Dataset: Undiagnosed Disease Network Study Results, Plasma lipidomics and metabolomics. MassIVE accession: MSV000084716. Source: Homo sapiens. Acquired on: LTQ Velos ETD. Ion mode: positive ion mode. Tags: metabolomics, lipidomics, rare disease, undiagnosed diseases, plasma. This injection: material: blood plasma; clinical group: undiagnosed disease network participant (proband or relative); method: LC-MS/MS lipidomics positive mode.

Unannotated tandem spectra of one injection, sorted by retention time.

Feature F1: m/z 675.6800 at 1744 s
306.240[100],305.252[79],307.238[44],657.578[11],370.449[10],369.330[6],371.374[3]

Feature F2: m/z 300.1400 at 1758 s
283.203[100],282.160[82],159.017[24],264.171[23],240.009[17],200.005[16],265.187[15],257.983[14],174.166[11],253.903[11],
183.154[8],114.109[7],186.025[6],163.139[6]

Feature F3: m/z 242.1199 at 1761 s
181.956[100],224.148[56],199.823[28],169.056[21],183.131[21],225.136[19],184.152[17],196.030[11],98.061[8],127.067[7],
214.100[6],164.180[6],164.923[5],121.987[5]

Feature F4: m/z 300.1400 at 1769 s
283.116[100],282.238[98],245.226[43],225.288[15],240.070[13],113.118[10],241.063[5],255.284[4],179.147[4],237.095[4],
134.823[4]

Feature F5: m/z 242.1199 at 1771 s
181.949[100],224.259[51],200.021[18],169.157[16],225.179[11],182.983[10],184.093[6],197.208[6],206.174[5],196.163[5],
166.117[4],106.034[4],207.176[4],214.169[4]

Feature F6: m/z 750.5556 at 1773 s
732.487[100],690.353[45],692.298[36],665.318[27],613.988[24],714.890[20],691.418[20],663.294[19],706.137[19],715.625[17],
626.604[17],534.294[16],615.004[15],704.442[15]

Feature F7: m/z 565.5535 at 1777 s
309.270[100],547.465[90],297.235[72],548.472[55],291.276[43],155.088[36],505.318[36],429.072[35],169.102[32],281.325[29],
127.029[28],141.073[28],183.108[26],197.192[26]

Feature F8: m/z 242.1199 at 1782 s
182.002[100],223.862[68],225.100[21],182.990[19],200.073[18],169.142[17],206.215[11],100.042[9],199.178[8],196.030[7],
207.122[7],198.040[5],155.136[5],137.064[4]

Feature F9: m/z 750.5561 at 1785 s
690.501[100],732.526[75],692.379[74],665.087[62],663.426[36],620.274[32],733.422[31],714.047[29],731.553[27],691.541[26],
634.741[24],626.392[19],558.502[18],504.353[16]

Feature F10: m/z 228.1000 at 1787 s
210.054[100],170.073[62],211.122[54],187.018[52],168.014[43],182.188[25],192.184[23],193.171[22],100.102[16],186.138[15],
188.018[11],126.097[8],200.114[8],167.124[8]

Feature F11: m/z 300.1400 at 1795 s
283.067[100],282.268[43],160.086[26],245.028[18],264.084[14],223.210[13],221.007[12],173.097[11],130.024[10],174.048[7],
265.091[6],225.094[6],179.160[5],240.162[4]

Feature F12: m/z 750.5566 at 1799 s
732.563[100],692.285[84],690.226[75],663.595[46],731.885[41],733.241[41],665.172[39],614.129[34],615.079[30],620.436[25],
706.477[23],715.654[22],691.320[21],390.301[20]

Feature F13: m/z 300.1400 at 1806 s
283.183[100],282.020[56],242.163[20],211.908[10],210.088[8],236.079[8],258.009[7],112.933[6],240.018[5],255.922[5],
241.011[4],139.874[4],245.268[4],255.037[3]

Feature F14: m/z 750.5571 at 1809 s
732.523[100],690.451[62],733.558[57],692.345[53],663.401[36],665.301[33],614.351[27],715.353[22],731.727[22],716.138[21],
626.476[20],713.935[20],691.391[20],676.228[18]

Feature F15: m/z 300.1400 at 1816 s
282.281[100],283.213[90],168.171[72],268.134[43],143.990[42],254.294[39],181.200[31],205.196[31],265.322[27],242.087[22],
114.025[21],266.295[17],222.209[14],139.062[14]

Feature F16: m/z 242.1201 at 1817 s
181.978[100],224.124[41],225.201[30],183.005[14],200.108[14],169.088[11],223.168[10],181.080[10],98.004[9],184.055[7],
196.162[6],214.164[6],185.115[6],199.199[6]

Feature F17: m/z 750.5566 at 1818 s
732.543[100],692.380[67],691.315[39],687.027[33],690.442[31],665.147[31],733.549[29],614.212[27],662.938[24],714.352[24],
715.599[18],618.282[18],731.393[17],663.578[16]

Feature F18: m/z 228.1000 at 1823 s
210.096[100],169.048[87],211.071[84],170.060[82],167.993[66],182.138[64],186.982[56],112.033[29],175.126[25],166.023[23],
109.900[19],129.087[18],191.164[16],140.087[14]

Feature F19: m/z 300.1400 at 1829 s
283.109[100],193.183[29],265.104[25],264.195[21],272.177[18],259.014[14],282.259[12],239.248[12],167.028[9],93.098[9],
255.208[8],240.304[7],133.898[6],240.916[6]

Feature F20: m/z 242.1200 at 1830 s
182.004[100],224.115[55],225.175[27],169.032[20],98.133[17],200.069[16],199.203[14],183.021[12],206.226[10],196.124[10],
222.983[7],142.040[6],184.135[6],138.098[5]

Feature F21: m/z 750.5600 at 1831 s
732.207[100],692.450[99],733.371[73],690.550[63],715.656[32],663.499[28],614.012[28],620.273[19],714.237[19],664.894[19],
607.391[17],548.530[15],707.536[15],240.291[15]

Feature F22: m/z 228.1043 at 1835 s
210.267[100],169.832[82],211.268[81],192.175[61],167.970[58],187.026[44],186.210[41],193.160[37],168.818[28],200.095[22],
151.980[19],165.211[13],170.877[13],129.023[12]

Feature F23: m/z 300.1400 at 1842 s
282.022[100],282.958[72],240.231[25],258.183[20],137.077[19],167.084[16],122.961[15],201.880[11],272.298[10],205.196[9],
264.047[6],140.091[6],127.988[6],106.033[6]

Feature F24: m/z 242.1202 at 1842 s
182.028[100],200.136[21],225.132[21],169.215[18],183.104[14],196.211[13],206.130[12],184.174[12],165.029[9],98.051[7],
214.181[7],140.102[4],142.029[4],199.185[3]

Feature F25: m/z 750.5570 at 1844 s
732.352[100],733.453[68],692.216[59],690.220[41],663.236[35],614.106[29],715.407[28],691.244[23],741.590[22],626.592[20],
664.534[17],662.224[16],720.765[15],665.327[15]

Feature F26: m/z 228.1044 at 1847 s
210.076[100],211.188[54],167.914[46],170.077[43],187.042[37],192.174[26],193.180[22],186.097[17],169.178[17],150.150[12],
182.069[12],205.011[10],175.223[9],142.098[8]

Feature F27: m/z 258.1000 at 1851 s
241.147[100],240.087[87],175.163[19],198.996[15],201.089[12],217.152[12],185.018[11],230.164[11],222.262[11],123.076[9],
171.113[9],158.027[9],181.182[8],188.084[7]

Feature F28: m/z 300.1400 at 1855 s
283.220[100],245.017[86],240.152[84],241.244[48],257.084[48],282.304[47],258.106[35],123.130[33],244.090[27],270.974[24],
165.021[22],284.101[16],215.024[16],212.254[14]

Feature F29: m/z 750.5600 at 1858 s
732.405[100],692.379[48],733.509[38],690.484[37],614.208[31],665.395[25],663.413[20],715.396[16],664.662[15],689.352[15],
691.553[13],634.771[13],714.209[12],676.459[10]

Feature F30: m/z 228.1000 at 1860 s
210.222[100],168.122[57],170.141[55],211.222[48],193.122[32],140.072[28],187.054[22],169.129[19],156.020[14],200.207[13],
182.180[12],134.899[11],134.046[8],144.182[7]

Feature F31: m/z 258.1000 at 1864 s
241.034[100],240.087[52],183.144[15],121.928[12],153.065[11],223.127[11],185.054[8],128.036[7],199.085[6],199.973[6],
210.089[6],212.254[6],229.981[6],218.089[6]

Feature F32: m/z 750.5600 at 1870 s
732.569[100],692.294[60],733.497[49],665.262[47],626.471[34],731.699[29],663.492[28],371.222[26],620.471[26],614.081[25],
693.207[25],619.510[24],615.215[23],689.486[20]

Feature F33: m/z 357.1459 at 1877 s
339.304[100],209.055[73],283.301[64],297.164[33],197.178[33],265.246[32],315.231[29],123.058[29],269.228[26],311.372[24],
137.059[21],340.345[19],247.298[17],169.221[17]

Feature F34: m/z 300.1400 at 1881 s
282.294[100],283.240[99],264.254[26],166.852[22],209.050[17],169.143[9],236.086[9],272.103[9],240.084[8],216.166[7],
126.999[6],276.912[6],255.107[6],212.152[5]

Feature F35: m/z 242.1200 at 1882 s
181.981[100],224.113[63],225.261[29],168.820[18],182.999[13],199.973[13],184.008[10],223.167[8],98.115[7],196.165[6],
185.166[6],198.234[4],84.051[4],81.091[3]

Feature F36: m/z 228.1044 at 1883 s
210.002[100],211.120[93],170.054[71],187.006[56],169.133[44],192.094[34],186.075[33],167.926[31],193.116[21],175.132[21],
182.120[20],200.182[14],114.981[11],113.057[9]

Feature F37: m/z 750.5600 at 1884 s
732.353[100],692.401[59],733.450[58],690.467[50],664.971[44],663.240[39],614.705[30],715.702[23],693.548[21],529.327[20],
613.696[20],691.194[18],697.281[18],626.591[17]

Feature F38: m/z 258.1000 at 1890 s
241.091[100],240.115[60],198.047[13],223.081[10],128.039[8],217.208[7],196.081[7],194.071[6],216.193[5],214.940[5],
168.078[5],210.087[5],212.992[5],211.220[4]

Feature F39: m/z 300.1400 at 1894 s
283.123[100],123.044[48],265.249[37],182.193[26],263.965[25],199.097[23],200.231[21],195.118[21],97.136[20],244.900[16],
221.279[15],240.130[14],109.998[11],219.112[10]

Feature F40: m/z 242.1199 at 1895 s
181.928[100],224.261[54],200.056[25],169.147[25],225.181[24],183.038[13],98.098[7],206.221[5],100.082[5],197.053[5],
196.233[5],112.116[4],153.083[4],184.125[4]

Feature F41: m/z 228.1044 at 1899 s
209.989[100],211.135[71],168.119[68],170.188[51],187.032[37],182.163[26],193.114[25],168.958[24],186.147[19],171.089[15],
112.059[11],155.114[11],155.944[10],122.055[8]

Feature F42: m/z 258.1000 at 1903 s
241.078[100],240.099[64],213.026[17],200.201[12],215.173[11],223.034[11],170.997[11],217.828[10],198.140[10],185.094[10],
127.981[7],180.048[7],184.220[6],211.953[5]

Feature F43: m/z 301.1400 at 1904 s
283.275[100],181.150[58],241.969[45],241.079[28],255.269[25],213.079[24],245.050[24],219.190[22],240.300[22],134.918[18],
179.193[18],189.154[16],197.198[16],177.063[15]

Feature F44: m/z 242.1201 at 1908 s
181.966[100],224.150[44],183.086[24],223.268[18],225.049[14],169.050[10],200.044[9],199.057[7],184.152[7],179.125[6],
98.068[5],111.068[5],206.153[4],74.030[4]

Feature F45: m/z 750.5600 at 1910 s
692.417[100],732.758[100],690.560[82],665.110[67],663.374[60],691.510[47],731.722[43],714.607[43],733.734[41],614.232[31],
626.572[26],390.307[25],609.431[23],588.272[20]

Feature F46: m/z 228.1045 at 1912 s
210.063[100],211.197[56],169.931[50],168.103[47],186.912[38],193.204[30],192.101[30],186.062[25],169.012[20],182.100[18],
175.136[7],200.145[6],173.941[5],135.862[5]

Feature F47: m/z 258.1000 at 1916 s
241.234[100],240.164[43],200.989[10],218.069[8],212.045[8],181.949[7],110.968[7],223.276[7],213.095[6],211.188[5],
125.115[5],139.938[5],216.230[4],145.181[4]

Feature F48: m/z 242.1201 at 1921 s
181.980[100],224.275[41],225.224[31],183.100[23],169.048[22],184.162[19],98.107[10],200.076[8],142.104[7],170.192[6],
205.207[6],133.071[5],112.055[5],196.203[5]

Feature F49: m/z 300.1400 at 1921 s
283.255[100],282.085[58],241.970[38],186.003[22],259.120[18],224.029[17],240.153[16],258.128[15],192.068[15],200.194[10],
223.160[7],177.116[6],140.058[5],212.252[5]

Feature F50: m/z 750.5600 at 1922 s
732.492[100],692.252[90],690.655[38],664.894[37],663.451[32],706.502[31],733.648[30],615.079[29],665.558[27],691.337[21],
636.435[20],692.980[20],707.589[18],714.758[17]

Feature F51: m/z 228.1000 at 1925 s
209.937[100],187.020[94],211.048[79],170.075[74],167.966[58],186.115[54],156.067[24],182.202[23],192.199[21],191.144[15],
198.790[15],100.052[14],185.204[11],155.117[10]

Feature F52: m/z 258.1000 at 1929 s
241.131[100],240.113[47],222.275[9],158.092[9],223.228[9],197.160[7],211.939[6],184.238[6],128.099[5],226.264[5],
140.948[5],199.235[5],111.994[4],213.131[4]

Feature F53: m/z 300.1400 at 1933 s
282.212[100],283.255[60],240.077[60],226.194[48],239.294[38],272.920[37],245.264[37],227.267[18],260.224[18],114.122[18],
183.132[18],221.167[18],270.319[16],186.142[12]

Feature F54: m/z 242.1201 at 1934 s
182.007[100],224.284[53],225.117[33],183.055[22],169.038[18],184.182[15],223.132[11],142.096[10],98.118[9],207.214[7],
206.093[5],145.825[5],122.097[5],185.121[4]

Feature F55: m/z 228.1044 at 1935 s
210.110[100],168.015[55],187.038[43],211.167[42],170.131[36],192.234[26],186.026[26],182.134[18],110.110[17],200.062[16],
140.071[13],175.199[12],124.016[12],205.001[9]

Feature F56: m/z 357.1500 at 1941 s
339.226[100],209.046[73],283.138[58],197.130[44],265.279[34],137.007[31],297.186[27],269.180[23],321.197[23],251.017[17],
224.936[16],123.007[15],181.070[15],340.309[14]

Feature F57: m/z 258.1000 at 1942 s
241.177[100],240.223[68],198.024[19],199.137[15],239.294[12],217.965[12],216.029[11],197.134[11],169.115[11],100.102[8],
111.008[8],123.058[7],129.147[7],184.954[6]

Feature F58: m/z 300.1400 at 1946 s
283.354[100],282.052[57],212.224[37],257.183[25],80.990[22],244.011[21],264.139[20],127.977[20],242.178[18],227.168[15],
241.005[13],285.722[12],253.145[9],83.095[9]

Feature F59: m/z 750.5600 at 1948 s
692.336[100],732.380[88],665.208[50],690.549[47],714.614[37],733.468[35],607.312[35],614.157[26],615.173[26],693.334[23],
691.547[21],676.430[20],506.174[20],687.476[19]

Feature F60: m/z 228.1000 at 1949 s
211.163[100],170.116[66],187.114[50],168.095[44],169.187[43],186.186[34],175.213[21],150.950[15],122.063[13],142.171[13],
194.085[12],123.088[11],200.191[11],94.101[10]
